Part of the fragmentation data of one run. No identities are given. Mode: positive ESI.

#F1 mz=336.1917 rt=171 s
Mz 266.106 height 1000
Mz 265.096 height 936
Mz 293.091 height 897
Mz 267.109 height 212
Mz 294.098 height 170

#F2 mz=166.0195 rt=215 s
Mz 166.019 height 1000
Mz 137.016 height 546
Mz 134.047 height 460
Mz 138.022 height 111
Mz 133.040 height 102
Mz 105.046 height 70
Mz 80.050 height 63
Mz 135.051 height 53
Mz 108.044 height 46
Mz 139.012 height 43
Mz 124.992 height 34
Mz 111.012 height 27
Mz 106.029 height 25
Mz 107.037 height 23

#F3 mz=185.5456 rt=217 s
Mz 166.019 height 1000
Mz 136.075 height 367
Mz 137.017 height 242
Mz 122.060 height 228
Mz 106.065 height 200
Mz 107.073 height 176
Mz 134.047 height 158
Mz 108.079 height 124
Mz 167.023 height 94
Mz 168.015 height 70
Mz 138.024 height 61
Mz 80.049 height 36
Mz 92.050 height 32
Mz 137.079 height 23

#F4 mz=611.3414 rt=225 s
Mz 611.344 height 1000
Mz 470.266 height 707
Mz 345.181 height 486
Mz 486.260 height 455
Mz 471.268 height 240
Mz 487.264 height 131
Mz 346.184 height 122
Mz 344.174 height 94
Mz 180.103 height 78
Mz 609.317 height 65
Mz 343.165 height 61
Mz 608.324 height 38
Mz 472.272 height 38
Mz 488.261 height 33

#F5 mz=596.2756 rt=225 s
Mz 292.096 height 1000
Mz 180.103 height 127
Mz 293.100 height 116
Mz 294.098 height 62
Mz 200.047 height 31
Mz 274.082 height 31
Mz 345.178 height 29
Mz 594.289 height 29
Mz 472.243 height 28

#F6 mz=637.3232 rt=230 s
Mz 344.173 height 1000
Mz 637.324 height 434
Mz 343.166 height 408
Mz 469.258 height 203
Mz 345.177 height 200
Mz 512.240 height 136
Mz 470.262 height 70
Mz 513.242 height 52
Mz 346.179 height 29
Mz 468.249 height 23
Mz 634.344 height 20
Mz 633.840 height 16
Mz 271.144 height 16
Mz 510.226 height 13

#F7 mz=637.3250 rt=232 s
Mz 344.173 height 1000
Mz 637.323 height 394
Mz 343.166 height 345
Mz 469.258 height 258
Mz 345.176 height 216
Mz 512.237 height 158
Mz 513.241 height 70
Mz 470.259 height 69
Mz 634.346 height 61
Mz 633.838 height 50
Mz 133.087 height 31
Mz 180.102 height 31
Mz 468.245 height 30
Mz 634.855 height 24

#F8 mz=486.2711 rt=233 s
Mz 361.188 height 1000
Mz 486.274 height 307
Mz 362.190 height 281
Mz 484.306 height 115
Mz 196.106 height 108
Mz 343.178 height 91
Mz 178.099 height 68
Mz 180.103 height 66
Mz 359.195 height 64
Mz 182.092 height 63
Mz 345.147 height 53
Mz 156.078 height 49
Mz 181.104 height 43
Mz 126.091 height 36

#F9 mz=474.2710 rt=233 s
Mz 182.092 height 1000
Mz 474.270 height 190
Mz 136.087 height 187
Mz 180.101 height 186
Mz 183.094 height 124
Mz 345.180 height 105
Mz 471.268 height 81
Mz 346.187 height 79
Mz 182.130 height 64
Mz 170.093 height 59
Mz 168.099 height 49

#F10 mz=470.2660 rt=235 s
Mz 345.181 height 1000
Mz 344.175 height 519
Mz 470.262 height 419
Mz 156.075 height 208
Mz 180.103 height 178
Mz 468.308 height 159
Mz 166.086 height 119
Mz 343.166 height 115
Mz 346.186 height 113
Mz 110.071 height 104
Mz 182.092 height 94
Mz 285.161 height 89
Mz 178.091 height 59
Mz 126.091 height 50

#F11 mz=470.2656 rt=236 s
Mz 345.181 height 1000
Mz 470.265 height 589
Mz 346.185 height 245
Mz 166.086 height 79
Mz 344.174 height 73
Mz 126.091 height 46
Mz 180.101 height 44
Mz 285.159 height 43
Mz 272.152 height 26
Mz 347.186 height 26
Mz 178.087 height 20
Mz 156.077 height 15
Mz 271.144 height 14
Mz 303.171 height 13

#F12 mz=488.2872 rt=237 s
Mz 196.108 height 1000
Mz 178.098 height 242
Mz 488.287 height 238
Mz 197.110 height 104
Mz 184.107 height 73
Mz 110.071 height 68
Mz 180.101 height 46
Mz 179.098 height 33
Mz 168.102 height 28
Mz 361.187 height 14
Mz 166.097 height 13
Mz 160.084 height 12
Mz 293.185 height 12
Mz 345.149 height 12

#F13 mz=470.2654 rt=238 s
Mz 345.182 height 1000
Mz 470.265 height 420
Mz 346.184 height 253
Mz 166.088 height 86
Mz 344.174 height 72
Mz 126.091 height 69
Mz 180.102 height 68
Mz 285.159 height 51
Mz 272.153 height 42
Mz 156.077 height 41
Mz 468.308 height 38
Mz 110.072 height 35
Mz 303.170 height 29
Mz 347.191 height 25

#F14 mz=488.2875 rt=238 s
Mz 196.108 height 1000
Mz 178.097 height 274
Mz 488.288 height 205
Mz 197.111 height 99
Mz 180.102 height 75
Mz 184.109 height 65
Mz 110.070 height 58
Mz 361.185 height 57
Mz 345.138 height 41
Mz 347.163 height 32
Mz 168.103 height 20
Mz 293.183 height 18
Mz 360.173 height 18
Mz 213.162 height 18

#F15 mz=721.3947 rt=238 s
Mz 721.389 height 1000
Mz 718.882 height 253
Mz 718.383 height 231
Mz 719.883 height 100
Mz 133.085 height 95
Mz 719.384 height 92
Mz 481.259 height 90
Mz 180.104 height 85
Mz 437.231 height 76

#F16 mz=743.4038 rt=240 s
Mz 743.403 height 1000
Mz 740.897 height 339
Mz 740.384 height 187
Mz 741.406 height 124
Mz 133.084 height 98
Mz 180.104 height 90
Mz 569.310 height 68

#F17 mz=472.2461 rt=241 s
Mz 180.102 height 1000
Mz 345.183 height 319
Mz 347.159 height 208
Mz 470.266 height 161
Mz 303.172 height 156
Mz 181.105 height 97
Mz 469.310 height 93
Mz 345.144 height 71
Mz 168.101 height 64
Mz 168.067 height 60
Mz 346.184 height 53
Mz 348.166 height 50
Mz 344.171 height 45
Mz 124.077 height 40

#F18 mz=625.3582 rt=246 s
Mz 622.029 height 1000
Mz 623.032 height 237
Mz 540.005 height 121
Mz 558.018 height 50
Mz 477.989 height 45
Mz 468.249 height 42
Mz 393.970 height 29
Mz 475.993 height 29
Mz 593.333 height 25
Mz 455.989 height 23
Mz 413.976 height 23
Mz 415.973 height 21
Mz 541.009 height 19
Mz 331.954 height 15

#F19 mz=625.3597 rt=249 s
Mz 622.029 height 1000
Mz 623.032 height 268
Mz 540.006 height 125
Mz 477.990 height 48
Mz 558.017 height 45
Mz 475.995 height 29
Mz 393.972 height 28
Mz 455.987 height 27
Mz 541.009 height 24
Mz 468.249 height 20
Mz 593.332 height 19
Mz 415.972 height 19
Mz 413.976 height 18
Mz 331.953 height 17

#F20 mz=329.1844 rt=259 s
Mz 329.184 height 1000
Mz 148.073 height 177
Mz 256.077 height 48

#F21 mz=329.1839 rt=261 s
Mz 329.183 height 1000
Mz 148.072 height 122
Mz 182.117 height 50
Mz 256.088 height 46
Mz 204.098 height 45
Mz 238.081 height 34
Mz 122.097 height 30
Mz 239.079 height 25

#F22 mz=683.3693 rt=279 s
Mz 266.103 height 1000
Mz 194.118 height 381
Mz 303.172 height 276
Mz 319.203 height 128
Mz 391.187 height 125
Mz 267.107 height 116
Mz 204.106 height 88
Mz 220.098 height 85
Mz 168.102 height 60
Mz 192.103 height 60
Mz 345.180 height 57
Mz 176.105 height 56
Mz 126.091 height 55
Mz 222.111 height 55

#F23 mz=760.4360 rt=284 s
Mz 343.165 height 1000
Mz 468.249 height 416
Mz 760.428 height 357
Mz 344.169 height 254
Mz 469.255 height 104
Mz 472.254 height 36
Mz 303.169 height 31
Mz 456.255 height 29
Mz 180.100 height 28
Mz 345.164 height 26
Mz 470.247 height 26
Mz 395.241 height 26
Mz 270.145 height 22
Mz 635.338 height 19

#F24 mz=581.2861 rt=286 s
Mz 271.097 height 1000
Mz 289.107 height 604
Mz 151.039 height 413
Mz 168.101 height 291
Mz 180.102 height 245
Mz 133.065 height 176
Mz 272.100 height 162
Mz 293.184 height 135
Mz 139.040 height 88
Mz 290.108 height 78
Mz 126.090 height 77
Mz 152.041 height 53

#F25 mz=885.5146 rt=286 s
Mz 885.514 height 1000
Mz 593.331 height 403
Mz 468.248 height 382
Mz 760.435 height 245
Mz 883.499 height 179
Mz 343.167 height 159
Mz 761.429 height 119
Mz 594.341 height 117
Mz 469.252 height 113
Mz 180.104 height 108
Mz 581.340 height 107
Mz 592.318 height 56
Mz 595.354 height 54
Mz 591.324 height 52

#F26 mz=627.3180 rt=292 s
Mz 624.034 height 1000
Mz 335.143 height 381
Mz 275.176 height 283
Mz 625.032 height 236
Mz 210.057 height 195
Mz 293.182 height 195
Mz 150.089 height 183
Mz 542.013 height 151
Mz 168.048 height 123
Mz 627.322 height 120
Mz 336.168 height 94
Mz 291.153 height 84
Mz 233.168 height 80
Mz 180.102 height 73

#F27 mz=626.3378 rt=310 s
Mz 623.032 height 1000
Mz 624.034 height 244
Mz 501.253 height 135
Mz 541.008 height 113
Mz 478.993 height 69
Mz 502.252 height 49
Mz 626.338 height 42
Mz 559.022 height 39
Mz 622.025 height 37
Mz 307.200 height 29
Mz 540.009 height 29
Mz 394.976 height 29
Mz 393.975 height 27
Mz 413.978 height 26

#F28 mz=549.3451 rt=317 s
Mz 180.102 height 1000
Mz 257.165 height 443
Mz 134.096 height 219
Mz 181.106 height 116
Mz 258.169 height 67
Mz 132.080 height 58
Mz 424.260 height 42
Mz 299.174 height 34
Mz 150.091 height 33
Mz 124.076 height 33
Mz 126.090 height 30
Mz 305.186 height 29
Mz 120.082 height 26
Mz 255.151 height 26

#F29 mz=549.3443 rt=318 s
Mz 180.102 height 1000
Mz 257.166 height 410
Mz 134.097 height 196
Mz 181.106 height 102
Mz 258.169 height 81
Mz 424.260 height 35
Mz 132.082 height 32
Mz 299.173 height 23
Mz 135.100 height 22
Mz 305.186 height 21
Mz 124.076 height 17
Mz 150.093 height 17
Mz 245.165 height 15
Mz 120.080 height 15

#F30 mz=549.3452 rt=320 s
Mz 180.102 height 1000
Mz 257.164 height 217
Mz 134.094 height 165
Mz 181.102 height 114
Mz 258.171 height 70
Mz 255.148 height 59
Mz 422.243 height 59
Mz 305.185 height 52
Mz 150.090 height 43
Mz 465.258 height 41

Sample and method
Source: Homo sapiens
MS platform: impact
Treatment: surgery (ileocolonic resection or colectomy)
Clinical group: Crohn's disease
Material: feces
Dataset: SEED Grants - IBD Fecal
